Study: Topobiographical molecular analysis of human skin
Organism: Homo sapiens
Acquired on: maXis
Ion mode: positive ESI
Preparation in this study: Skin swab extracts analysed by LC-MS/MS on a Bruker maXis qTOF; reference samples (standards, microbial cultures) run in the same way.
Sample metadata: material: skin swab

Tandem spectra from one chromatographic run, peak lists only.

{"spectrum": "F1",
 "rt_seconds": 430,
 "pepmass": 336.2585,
 "mz": [91.053,105.000,105.075,128.060,209.144,211.109,246.197,259.259,311.186,329.206],
 "height": [33,39,45,34,41,34,39,34,100,39]}

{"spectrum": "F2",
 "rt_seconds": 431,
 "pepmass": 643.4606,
 "mz": [133.103,308.143,313.174,326.156,353.267,354.269,356.268,562.365,563.379,641.429],
 "height": [4,5,7,4,100,24,3,11,4,7]}

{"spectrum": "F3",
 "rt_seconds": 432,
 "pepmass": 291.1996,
 "mz": [103.054,118.041,133.065,161.060,162.063,179.071,180.074],
 "height": [6,17,21,100,9,48,3]}

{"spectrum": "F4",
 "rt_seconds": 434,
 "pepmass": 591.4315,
 "mz": [95.084,107.048,301.214,369.296,411.361,412.364,413.366,429.367,430.375,449.249],
 "height": [6,6,41,8,100,42,10,11,10,10]}

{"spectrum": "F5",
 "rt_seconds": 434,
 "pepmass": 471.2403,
 "mz": [125.098,142.937,145.102,147.118,191.180,199.167,391.283,453.330,468.303,471.236],
 "height": [6,11,6,6,8,6,10,7,10,100]}

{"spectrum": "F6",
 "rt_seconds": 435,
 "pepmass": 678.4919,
 "mz": [109.062,232.136,337.102,416.282,455.710,458.251,576.412,594.679,674.533,678.483],
 "height": [6,6,9,7,6,10,6,6,9,100]}

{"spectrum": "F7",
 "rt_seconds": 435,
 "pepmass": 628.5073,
 "mz": [133.086,146.092,177.113,221.141,285.278,309.185,371.234,415.252,611.475,612.475],
 "height": [25,15,27,34,48,17,15,14,100,63]}

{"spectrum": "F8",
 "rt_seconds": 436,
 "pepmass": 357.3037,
 "mz": [105.032,135.118,163.075,195.172,247.239,265.251,266.254,339.287,340.293,355.260],
 "height": [20,14,37,14,40,61,35,78,19,100]}

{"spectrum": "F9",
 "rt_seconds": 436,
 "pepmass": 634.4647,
 "mz": [133.085,144.075,155.098,166.089,177.110,188.106,221.137,482.268,631.510,634.456],
 "height": [33,10,11,13,21,12,13,10,11,100]}

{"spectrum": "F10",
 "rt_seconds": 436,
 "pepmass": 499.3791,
 "mz": [109.103,112.087,123.115,141.114,142.116,146.071,479.351,496.347,497.361,499.372],
 "height": [5,5,5,34,5,5,7,10,100,48]}

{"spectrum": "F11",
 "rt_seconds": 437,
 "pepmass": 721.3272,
 "mz": [105.033,117.091,124.078,133.085,177.091,177.110,232.075,250.085,365.139,721.319],
 "height": [13,6,7,14,11,9,19,29,7,100]}

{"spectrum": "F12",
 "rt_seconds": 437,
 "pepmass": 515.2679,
 "mz": [107.086,142.939,239.149,361.240,371.255,381.277,397.268,436.392,513.354,515.262],
 "height": [5,5,6,6,6,5,7,5,28,100]}

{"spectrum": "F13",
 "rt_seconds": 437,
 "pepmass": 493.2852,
 "mz": [109.103,119.084,127.111,145.109,213.161,217.154,392.347,413.324,414.326,490.354],
 "height": [4,5,5,4,5,6,4,100,21,5]}

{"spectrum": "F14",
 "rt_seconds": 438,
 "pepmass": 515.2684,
 "mz": [142.938,177.089,239.147,397.270,436.401,455.316,456.315,512.350,513.354,515.263],
 "height": [3,2,2,3,3,3,2,2,11,100]}

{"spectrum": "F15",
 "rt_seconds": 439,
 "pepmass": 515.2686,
 "mz": [142.938,397.271,398.278,411.298,436.398,454.313,455.310,512.342,513.354,515.262],
 "height": [4,6,5,4,3,2,9,3,15,100]}

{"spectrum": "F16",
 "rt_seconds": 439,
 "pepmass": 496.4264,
 "mz": [133.086,177.111,283.176,285.278,329.305,413.322,414.327,479.393,480.397,496.421],
 "height": [21,12,29,10,8,51,28,100,38,48]}

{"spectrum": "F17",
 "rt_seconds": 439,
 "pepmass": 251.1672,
 "mz": [121.028,139.039,140.043,176.060,178.075,203.074,204.080,231.212,232.076,233.081],
 "height": [34,100,17,15,17,17,26,16,95,33]}

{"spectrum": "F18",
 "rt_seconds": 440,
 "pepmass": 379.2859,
 "mz": [103.059,106.074,152.071,184.124,204.087,209.156,232.077,250.086,337.163,379.283],
 "height": [4,4,4,4,6,4,7,38,5,100]}

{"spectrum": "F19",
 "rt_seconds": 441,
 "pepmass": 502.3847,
 "mz": [106.080,141.115,144.963,209.138,283.263,376.274,376.772,499.368,500.379,502.379],
 "height": [11,16,10,10,12,14,16,31,19,100]}

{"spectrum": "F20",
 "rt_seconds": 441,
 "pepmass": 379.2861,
 "mz": [104.051,105.036,204.085,232.078,239.057,250.085,339.220,376.268,376.777,379.281],
 "height": [7,7,14,12,7,20,7,9,11,100]}

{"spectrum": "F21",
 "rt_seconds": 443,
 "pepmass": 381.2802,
 "mz": [151.151,177.071,181.153,204.077,205.077,232.076,250.085,371.281,379.284,381.276],
 "height": [6,6,6,7,6,9,13,6,23,100]}

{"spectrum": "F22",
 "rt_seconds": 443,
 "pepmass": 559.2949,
 "mz": [142.939,303.225,347.253,391.276,435.307,455.335,480.423,525.368,557.390,559.288],
 "height": [12,4,2,4,2,6,3,3,2,100]}

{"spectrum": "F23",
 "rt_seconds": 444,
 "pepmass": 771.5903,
 "mz": [115.112,117.091,173.154,174.157,176.134,221.140,231.196,233.178,289.237,348.287],
 "height": [30,20,100,9,13,13,68,11,16,10]}

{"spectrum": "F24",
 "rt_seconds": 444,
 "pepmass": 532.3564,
 "mz": [119.085,177.113,313.216,397.269,435.368,436.369,452.394,453.398,529.349,530.356],
 "height": [11,9,10,13,100,38,28,16,35,24]}

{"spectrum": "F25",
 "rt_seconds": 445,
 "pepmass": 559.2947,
 "mz": [142.938,308.264,347.256,411.306,439.338,455.333,456.331,480.426,481.435,559.288],
 "height": [9,2,2,2,3,3,2,3,3,100]}

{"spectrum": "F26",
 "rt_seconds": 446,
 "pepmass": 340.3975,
 "mz": [98.105,123.039,163.078,177.169,263.231,301.146,321.244,325.276,338.110,340.394],
 "height": [3,5,10,4,4,5,4,4,6,100]}

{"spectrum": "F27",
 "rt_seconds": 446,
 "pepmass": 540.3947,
 "mz": [136.118,141.106,160.123,251.234,323.149,457.349,458.353,459.357,509.004,540.387],
 "height": [8,5,5,5,6,100,49,13,5,37]}

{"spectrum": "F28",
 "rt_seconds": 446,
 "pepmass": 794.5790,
 "mz": [140.076,149.029,253.108,283.263,284.269,331.190,451.299,791.527,791.614,794.567],
 "height": [8,8,8,15,9,8,12,13,8,100]}

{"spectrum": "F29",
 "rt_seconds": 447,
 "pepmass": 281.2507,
 "mz": [109.101,133.100,135.116,151.113,161.132,163.148,165.127,219.212,245.226,263.238],
 "height": [26,23,26,22,24,26,23,22,100,58]}

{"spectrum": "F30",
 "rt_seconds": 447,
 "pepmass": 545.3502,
 "mz": [123.042,167.065,234.115,243.176,245.238,287.202,311.147,327.223,543.325,545.346],
 "height": [56,15,13,36,11,16,30,25,11,100]}

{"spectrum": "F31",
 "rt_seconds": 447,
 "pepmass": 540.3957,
 "mz": [134.113,136.125,139.075,139.111,251.240,457.349,458.354,459.358,505.377,540.389],
 "height": [12,13,20,17,26,100,72,20,12,40]}

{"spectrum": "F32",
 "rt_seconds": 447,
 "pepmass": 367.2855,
 "mz": [160.010,171.036,227.054,235.134,325.171,326.216,343.179,365.135,365.270,367.283],
 "height": [7,8,11,14,15,8,9,100,23,57]}

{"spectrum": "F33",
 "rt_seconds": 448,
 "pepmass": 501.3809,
 "mz": [99.041,141.116,143.069,263.144,463.394,465.322,480.347,498.362,499.370,501.378],
 "height": [8,11,6,6,6,6,7,15,19,100]}

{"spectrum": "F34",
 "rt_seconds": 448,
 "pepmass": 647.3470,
 "mz": [91.060,183.092,239.090,263.238,309.130,329.221,527.391,528.398,645.439,647.342],
 "height": [4,5,7,5,6,5,22,7,5,100]}

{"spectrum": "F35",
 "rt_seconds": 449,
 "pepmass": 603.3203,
 "mz": [142.938,195.058,239.090,265.103,483.365,484.368,499.360,523.417,524.454,603.316],
 "height": [3,2,2,2,6,2,3,2,2,100]}

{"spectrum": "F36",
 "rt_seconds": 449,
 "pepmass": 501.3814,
 "mz": [153.090,177.092,219.944,341.311,429.212,481.354,487.333,498.357,499.370,501.375],
 "height": [6,6,5,6,6,6,6,26,30,100]}

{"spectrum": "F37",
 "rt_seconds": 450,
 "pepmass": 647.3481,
 "mz": [142.939,195.059,239.086,265.103,283.112,527.393,528.396,543.387,567.383,647.341],
 "height": [2,2,4,2,2,11,4,2,3,100]}

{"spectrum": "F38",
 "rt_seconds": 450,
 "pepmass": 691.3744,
 "mz": [142.939,239.088,347.253,571.418,572.423,573.415,590.427,591.433,603.311,691.367],
 "height": [4,5,3,29,13,4,6,4,4,100]}

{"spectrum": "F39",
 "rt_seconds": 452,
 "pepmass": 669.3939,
 "mz": [95.082,283.263,284.267,545.402,585.474,586.477,589.428,590.432,591.433,653.492],
 "height": [3,51,6,6,5,5,100,33,8,10]}

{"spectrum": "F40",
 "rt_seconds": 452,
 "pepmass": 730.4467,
 "mz": [615.442,633.454,634.455,635.459],
 "height": [14,100,41,6]}

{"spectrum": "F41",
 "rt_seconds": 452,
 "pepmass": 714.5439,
 "mz": [133.087,283.264,284.267,589.430,633.453,634.455,635.452,698.517,711.499,714.542],
 "height": [24,87,16,27,100,32,21,16,19,62]}

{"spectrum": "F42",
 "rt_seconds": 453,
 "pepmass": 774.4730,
 "mz": [659.465,673.526,674.528,677.479,678.483,679.487,680.495],
 "height": [7,3,3,100,36,6,4]}

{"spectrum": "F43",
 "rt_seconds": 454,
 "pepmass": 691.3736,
 "mz": [285.280,313.310,367.109,571.414,572.425,611.471,680.981,683.958,689.495,691.367],
 "height": [11,11,9,41,17,12,14,12,15,100]}

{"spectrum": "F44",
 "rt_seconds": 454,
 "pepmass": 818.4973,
 "mz": [93.071,391.269,703.497,717.554,718.559,721.507,722.508,723.513,724.511,816.505],
 "height": [4,5,8,14,5,100,36,18,4,6]}

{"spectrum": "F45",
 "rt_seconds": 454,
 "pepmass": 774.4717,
 "mz": [217.122,659.472,672.526,673.538,674.531,677.480,678.483,679.479,772.502,772.534],
 "height": [6,8,5,5,3,100,59,7,4,5]}

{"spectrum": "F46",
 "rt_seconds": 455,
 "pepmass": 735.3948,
 "mz": [199.132,291.219,309.276,615.444,616.451,634.461,635.454,635.505,655.497,735.392],
 "height": [10,10,14,44,12,16,11,10,13,100]}

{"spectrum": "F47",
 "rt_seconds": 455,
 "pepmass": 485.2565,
 "mz": [142.939,247.170,253.188,313.276,405.356,425.345,441.226,482.370,483.375,485.251],
 "height": [3,2,2,2,2,2,3,6,4,100]}

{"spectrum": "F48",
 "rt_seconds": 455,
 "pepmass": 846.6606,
 "mz": [173.153,231.197,289.238,339.288,435.217,485.252,751.506,765.532,829.622,846.650],
 "height": [14,12,5,5,5,5,7,5,9,100]}

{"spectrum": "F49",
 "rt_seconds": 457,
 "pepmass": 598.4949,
 "mz": [133.085,177.116,183.101,265.166,301.210,339.289,581.464,582.473,595.415,598.489],
 "height": [23,13,15,10,11,11,62,19,13,100]}

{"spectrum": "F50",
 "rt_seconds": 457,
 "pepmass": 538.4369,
 "mz": [145.101,279.231,283.264,284.267,449.130,521.405,522.418,535.352,536.435,538.431],
 "height": [5,5,100,15,5,21,11,6,6,13]}

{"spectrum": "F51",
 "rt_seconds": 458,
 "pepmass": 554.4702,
 "mz": [133.087,177.113,283.227,299.291,301.211,309.187,327.199,537.434,538.437,554.463],
 "height": [16,22,11,17,26,13,32,91,47,100]}

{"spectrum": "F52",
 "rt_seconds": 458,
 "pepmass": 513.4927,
 "mz": [239.237,240.242,257.247,275.260,347.217,354.253,371.258,455.314,493.407,511.342],
 "height": [100,21,77,25,36,22,36,25,24,33]}

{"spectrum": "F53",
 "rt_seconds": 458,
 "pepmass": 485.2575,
 "mz": [135.114,144.117,213.106,313.271,441.218,442.226,469.352,482.370,483.369,485.251],
 "height": [5,5,6,11,10,9,10,30,8,100]}

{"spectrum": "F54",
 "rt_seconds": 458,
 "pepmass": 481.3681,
 "mz": [131.088,283.264,308.348,339.286,441.224,442.234,478.325,479.243,479.347,481.364],
 "height": [3,4,3,3,10,3,4,3,10,100]}

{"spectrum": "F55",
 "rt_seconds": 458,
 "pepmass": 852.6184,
 "mz": [340.289,420.245,431.335,441.227,807.998,832.646,848.659,849.665,850.525,852.611],
 "height": [3,2,2,8,2,2,10,4,2,100]}

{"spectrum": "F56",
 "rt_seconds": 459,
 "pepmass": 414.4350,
 "mz": [107.069,117.091,187.028,317.306,318.308,396.418,397.427,411.307,412.313,414.430],
 "height": [26,11,13,20,10,79,24,12,36,100]}

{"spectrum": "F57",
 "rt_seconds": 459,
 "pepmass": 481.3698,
 "mz": [157.089,269.092,309.225,341.266,347.246,383.322,397.293,479.221,479.341,481.364],
 "height": [7,6,6,7,6,7,6,7,13,100]}

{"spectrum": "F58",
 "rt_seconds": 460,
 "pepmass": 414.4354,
 "mz": [378.415,379.327,391.324,396.362,396.420,397.420,411.308,412.314,412.364,414.429],
 "height": [10,6,6,6,73,23,19,15,10,100]}

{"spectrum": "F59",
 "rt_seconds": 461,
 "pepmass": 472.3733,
 "mz": [173.138,277.147,357.272,420.337,437.347,439.349,449.295,453.340,470.385,472.370],
 "height": [7,19,8,8,7,8,7,8,7,100]}

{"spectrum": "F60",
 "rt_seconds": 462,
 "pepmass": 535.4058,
 "mz": [127.151,133.089,410.308,429.842,526.889,527.385,527.892,528.401,529.368,535.401],
 "height": [10,15,12,10,69,38,15,16,16,100]}

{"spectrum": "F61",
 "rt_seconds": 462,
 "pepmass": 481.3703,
 "mz": [131.068,188.128,271.174,329.249,397.310,399.284,462.363,479.239,479.349,481.366],
 "height": [6,6,6,5,5,6,6,5,12,100]}

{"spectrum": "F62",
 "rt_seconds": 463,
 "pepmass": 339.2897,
 "mz": [105.037,129.090,141.132,179.106,190.993,215.179,297.161,337.105,337.203,339.287],
 "height": [3,3,3,3,3,3,3,23,5,100]}

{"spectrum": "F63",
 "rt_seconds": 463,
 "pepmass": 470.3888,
 "mz": [115.068,119.089,121.064,188.129,189.131,206.140,207.141,311.259,370.335,427.152],
 "height": [5,5,5,100,14,20,6,5,5,7]}

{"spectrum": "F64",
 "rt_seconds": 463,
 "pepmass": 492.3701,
 "mz": [105.069,121.102,125.096,149.130,177.109,203.177,205.161,243.147,489.354,492.365],
 "height": [3,4,3,3,3,3,3,4,8,100]}

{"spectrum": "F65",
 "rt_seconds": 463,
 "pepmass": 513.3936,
 "mz": [133.084,226.147,265.141,397.281,504.875,505.377,505.876,507.355,507.864,511.345],
 "height": [19,17,17,18,100,23,36,17,19,65]}

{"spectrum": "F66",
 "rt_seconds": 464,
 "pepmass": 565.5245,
 "mz": [199.171,213.187,247.242,265.252,266.255,283.264,284.267,309.279,529.505,547.506],
 "height": [9,7,12,100,16,47,12,21,15,12]}

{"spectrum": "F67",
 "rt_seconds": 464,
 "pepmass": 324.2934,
 "mz": [135.116,143.108,153.127,163.149,227.198,247.243,248.247,265.252,266.259,283.261],
 "height": [21,16,21,19,18,65,19,100,18,30]}

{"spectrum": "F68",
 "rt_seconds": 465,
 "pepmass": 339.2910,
 "mz": [98.969,109.095,123.011,155.139,194.036,197.089,294.255,303.293,337.103,339.287],
 "height": [8,8,7,9,8,9,8,8,38,100]}

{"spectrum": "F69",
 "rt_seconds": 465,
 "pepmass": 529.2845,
 "mz": [123.038,142.938,255.230,354.251,360.258,455.315,495.363,526.378,527.371,529.277],
 "height": [2,4,2,4,3,4,3,4,6,100]}

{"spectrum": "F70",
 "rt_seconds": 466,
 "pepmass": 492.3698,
 "mz": [109.099,131.088,144.074,149.131,201.157,209.150,221.145,265.261,283.259,492.365],
 "height": [14,8,8,10,10,8,9,9,9,100]}

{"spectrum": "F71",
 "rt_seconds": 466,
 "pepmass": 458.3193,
 "mz": [133.085,147.118,151.096,177.111,309.274,313.276,361.330,362.334,363.344,425.328],
 "height": [8,7,26,5,7,8,100,27,7,7]}

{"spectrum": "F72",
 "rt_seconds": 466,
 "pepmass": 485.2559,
 "mz": [133.085,142.937,195.127,196.133,239.232,452.287,482.233,482.362,483.375,485.253],
 "height": [5,5,8,5,5,5,6,28,61,100]}

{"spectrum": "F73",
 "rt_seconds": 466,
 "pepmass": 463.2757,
 "mz": [133.104,135.118,284.247,313.271,383.313,384.315,443.386,460.845,461.319,463.272],
 "height": [8,8,7,6,100,25,8,6,13,62]}

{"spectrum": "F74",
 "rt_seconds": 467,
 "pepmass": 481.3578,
 "mz": [129.093,149.027,255.242,383.315,384.313,399.287,463.267,479.229,479.346,481.360],
 "height": [5,5,5,22,8,7,9,13,17,100]}

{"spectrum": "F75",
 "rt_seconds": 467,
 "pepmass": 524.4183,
 "mz": [209.153,463.272,479.398,480.232,485.248,489.361,507.415,521.343,522.356,524.411],
 "height": [35,39,45,36,37,44,40,98,41,100]}

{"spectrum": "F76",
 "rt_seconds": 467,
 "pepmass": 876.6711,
 "mz": [133.085,313.306,383.306,397.251,485.253,551.448,859.632,860.634,861.652,876.662],
 "height": [3,2,2,2,4,2,8,2,2,100]}

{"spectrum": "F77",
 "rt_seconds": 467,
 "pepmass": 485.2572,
 "mz": [125.101,141.116,142.938,215.131,406.386,407.407,446.372,482.366,483.373,485.251],
 "height": [1,1,6,1,2,1,2,6,22,100]}

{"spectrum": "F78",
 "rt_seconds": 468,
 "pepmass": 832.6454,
 "mz": [117.093,133.085,177.112,221.138,357.330,485.256,815.608,816.606,817.620,832.635],
 "height": [2,7,2,3,2,6,12,5,3,100]}

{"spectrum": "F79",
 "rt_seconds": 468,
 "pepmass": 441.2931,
 "mz": [97.103,121.105,133.085,151.097,177.169,188.126,203.175,361.329,362.338,383.327],
 "height": [12,15,10,100,12,12,12,74,32,12]}

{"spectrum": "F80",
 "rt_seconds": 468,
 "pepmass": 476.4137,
 "mz": [107.085,123.120,135.117,149.132,153.129,159.115,201.163,215.180,223.168,383.310],
 "height": [67,30,45,100,34,30,37,30,33,44]}

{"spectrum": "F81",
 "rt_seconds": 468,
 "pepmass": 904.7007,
 "mz": [117.089,159.139,173.151,231.195,383.312,463.274,485.251,486.253,887.667,904.693],
 "height": [6,5,9,11,6,10,16,7,6,100]}

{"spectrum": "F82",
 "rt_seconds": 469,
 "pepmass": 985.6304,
 "mz": [142.939,383.315,384.316,405.295,463.269,485.252,486.255,487.254,523.356,985.620],
 "height": [3,4,3,3,4,100,22,13,3,4]}

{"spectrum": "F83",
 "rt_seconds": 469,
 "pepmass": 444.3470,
 "mz": [107.086,117.092,150.134,191.180,201.081,361.330,362.336,441.367,442.372,444.346],
 "height": [7,7,6,6,5,45,40,9,13,100]}

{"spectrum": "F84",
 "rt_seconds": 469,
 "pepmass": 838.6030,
 "mz": [201.079,291.200,383.322,479.233,485.249,486.259,818.581,834.648,835.639,838.596],
 "height": [8,7,8,9,53,9,8,26,12,100]}

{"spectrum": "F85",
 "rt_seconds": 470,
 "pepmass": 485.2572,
 "mz": [95.086,142.938,189.109,195.118,240.149,250.182,317.251,482.367,483.371,485.252],
 "height": [1,2,2,3,1,1,2,8,13,100]}

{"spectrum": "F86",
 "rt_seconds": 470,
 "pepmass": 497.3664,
 "mz": [355.259,381.276,382.278,395.294,409.312,413.304,417.254,423.289,439.317,495.357],
 "height": [25,100,39,55,16,35,23,36,38,50]}

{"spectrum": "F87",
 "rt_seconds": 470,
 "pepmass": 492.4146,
 "mz": [107.085,125.096,135.118,143.106,171.111,173.132,189.165,313.276,313.281,455.378],
 "height": [28,34,19,100,16,17,16,31,25,42]}

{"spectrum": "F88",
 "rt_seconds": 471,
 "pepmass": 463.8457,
 "mz": [173.154,231.195,383.313,384.314,452.852,453.352,453.849,455.328,455.830,463.842],
 "height": [42,15,100,24,33,15,18,52,23,32]}

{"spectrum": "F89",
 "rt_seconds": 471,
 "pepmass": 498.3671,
 "mz": [109.102,355.250,381.278,382.279,396.295,413.303,424.287,439.319,440.321,498.361],
 "height": [9,9,100,14,15,12,9,36,13,50]}

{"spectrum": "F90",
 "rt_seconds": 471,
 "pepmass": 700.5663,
 "mz": [133.085,177.111,265.168,313.309,459.282,639.503,683.531,684.531,685.541,700.558],
 "height": [6,3,3,3,4,3,36,12,4,100]}

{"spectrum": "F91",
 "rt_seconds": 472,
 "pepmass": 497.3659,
 "mz": [355.260,381.277,382.279,395.293,396.298,423.285,439.320,440.318,495.359,497.359],
 "height": [6,81,12,16,6,8,23,13,12,100]}

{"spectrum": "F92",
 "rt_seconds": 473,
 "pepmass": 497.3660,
 "mz": [217.118,381.275,382.275,395.292,413.303,423.283,439.316,479.346,495.335,497.361],
 "height": [7,90,14,10,8,7,23,8,8,100]}

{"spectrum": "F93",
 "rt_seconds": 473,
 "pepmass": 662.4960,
 "mz": [145.122,289.236,433.358,471.354,649.528,658.538,659.536,660.451,660.537,662.489],
 "height": [13,7,4,4,4,7,16,4,5,100]}

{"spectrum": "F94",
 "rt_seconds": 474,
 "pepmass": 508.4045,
 "mz": [125.097,133.099,135.117,137.098,155.105,159.100,160.104,191.175,427.339,428.342],
 "height": [10,4,7,5,4,21,5,5,100,31]}

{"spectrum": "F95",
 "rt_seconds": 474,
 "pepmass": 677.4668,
 "mz": [105.069,115.047,135.047,205.172,456.397,598.500,674.491,675.220,675.447,677.460],
 "height": [9,8,9,8,8,8,12,9,14,100]}

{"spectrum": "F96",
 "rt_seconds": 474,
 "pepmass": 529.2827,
 "mz": [142.938,175.149,201.162,311.263,311.292,407.342,450.420,451.409,467.347,529.279],
 "height": [9,3,3,3,4,3,7,3,4,100]}

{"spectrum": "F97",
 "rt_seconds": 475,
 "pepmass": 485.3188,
 "mz": [195.123,196.126,211.142,233.113,299.297,405.358,406.359,407.357,482.367,483.373],
 "height": [24,8,8,9,9,100,28,9,21,10]}

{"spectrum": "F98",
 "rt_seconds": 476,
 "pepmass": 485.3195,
 "mz": [142.140,177.111,195.124,211.137,405.357,406.358,407.369,451.339,482.366,483.375],
 "height": [7,9,58,10,100,24,9,10,24,18]}

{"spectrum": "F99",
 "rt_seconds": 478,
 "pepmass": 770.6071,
 "mz": [175.098,269.174,327.212,366.139,397.217,711.587,753.552,761.123,768.550,768.794],
 "height": [53,49,53,51,55,51,98,51,100,51]}

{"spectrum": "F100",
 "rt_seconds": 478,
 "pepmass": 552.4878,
 "mz": [133.086,177.109,262.187,327.199,427.344,471.362,507.429,508.414,538.510,552.482],
 "height": [15,18,10,11,14,37,24,16,10,100]}

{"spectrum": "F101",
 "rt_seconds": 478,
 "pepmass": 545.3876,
 "mz": [113.062,147.010,157.126,225.179,253.143,342.756,449.382,450.390,466.416,543.351],
 "height": [31,30,31,31,31,39,100,56,51,43]}

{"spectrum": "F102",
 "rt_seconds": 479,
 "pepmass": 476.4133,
 "mz": [109.102,133.083,135.116,149.133,159.116,187.147,201.163,239.148,357.335,463.398],
 "height": [18,16,20,18,17,13,15,33,12,100]}

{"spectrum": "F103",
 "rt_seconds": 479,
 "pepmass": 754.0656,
 "mz": [115.111,117.089,132.994,173.158,231.195,602.446,750.435,751.421,751.569,752.073],
 "height": [19,15,12,18,35,15,16,13,100,91]}

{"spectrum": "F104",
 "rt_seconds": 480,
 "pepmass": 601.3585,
 "mz": [135.044,136.046,141.111,161.058,161.097,162.098,265.157,269.114,295.171,599.437],
 "height": [100,21,8,7,61,8,5,20,11,6]}

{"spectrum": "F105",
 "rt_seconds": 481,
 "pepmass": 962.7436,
 "mz": [115.111,173.154,228.209,231.195,233.176,311.295,521.396,623.326,945.710,962.734],
 "height": [5,5,3,11,3,5,3,5,4,100]}

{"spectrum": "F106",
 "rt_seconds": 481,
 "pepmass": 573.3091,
 "mz": [142.937,177.169,211.113,258.164,431.265,469.345,494.438,495.444,571.394,573.304],
 "height": [9,5,5,5,5,7,14,6,6,100]}

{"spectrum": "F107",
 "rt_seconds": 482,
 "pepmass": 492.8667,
 "mz": [115.112,143.106,173.153,243.174,481.870,482.373,482.875,484.349,484.850,492.862],
 "height": [42,25,46,26,79,41,24,94,62,100]}

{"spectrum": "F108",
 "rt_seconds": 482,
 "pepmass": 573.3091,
 "mz": [142.937,325.247,469.351,493.358,493.433,494.442,495.444,496.440,555.412,573.304],
 "height": [9,5,5,5,5,5,7,6,5,100]}

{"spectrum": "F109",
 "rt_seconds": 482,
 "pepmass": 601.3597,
 "mz": [135.043,146.072,161.058,161.096,162.098,224.084,239.105,295.169,296.172,599.445],
 "height": [12,5,6,100,14,5,5,32,8,8]}

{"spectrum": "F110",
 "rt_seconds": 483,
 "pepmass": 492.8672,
 "mz": [115.112,173.154,231.195,272.199,481.872,482.371,484.347,485.346,490.385,492.862],
 "height": [29,47,21,21,59,50,59,20,27,100]}

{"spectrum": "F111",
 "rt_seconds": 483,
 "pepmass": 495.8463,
 "mz": [173.152,214.153,243.178,484.351,484.848,485.354,492.860,493.363,493.861,495.840],
 "height": [27,26,44,63,76,26,99,83,27,100]}

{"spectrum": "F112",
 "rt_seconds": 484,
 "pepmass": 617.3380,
 "mz": [142.937,239.087,243.178,497.388,498.394,513.374,538.467,615.430,615.474,617.329],
 "height": [9,9,5,8,5,8,12,6,8,100]}

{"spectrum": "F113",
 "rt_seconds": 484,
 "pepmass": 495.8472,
 "mz": [173.156,214.156,243.175,484.349,484.849,485.350,492.862,493.365,493.867,495.841],
 "height": [36,34,27,92,48,42,78,73,44,100]}

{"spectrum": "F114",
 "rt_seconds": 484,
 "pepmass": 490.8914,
 "mz": [115.112,117.092,173.153,174.157,175.133,185.134,214.155,231.195,233.174,289.238],
 "height": [23,33,100,17,24,25,25,39,33,18]}

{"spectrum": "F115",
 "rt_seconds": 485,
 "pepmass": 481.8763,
 "mz": [115.112,117.090,173.153,175.133,231.195,233.172,289.235,298.738,383.326,481.870],
 "height": [52,48,100,32,29,31,29,37,28,35]}

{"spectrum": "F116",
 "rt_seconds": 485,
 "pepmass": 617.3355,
 "mz": [142.937,195.064,265.098,405.302,497.378,498.384,513.374,538.469,539.471,617.330],
 "height": [6,4,5,4,10,4,4,13,6,100]}

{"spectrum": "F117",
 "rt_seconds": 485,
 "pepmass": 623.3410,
 "mz": [101.060,108.082,135.045,200.154,233.174,289.216,295.192,617.358,620.333,623.339],
 "height": [15,10,23,10,12,10,16,11,22,100]}

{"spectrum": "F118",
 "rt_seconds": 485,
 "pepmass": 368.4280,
 "mz": [152.982,162.143,173.132,199.177,331.329,355.068,365.143,366.135,366.409,368.423],
 "height": [6,7,6,6,6,6,7,20,6,100]}
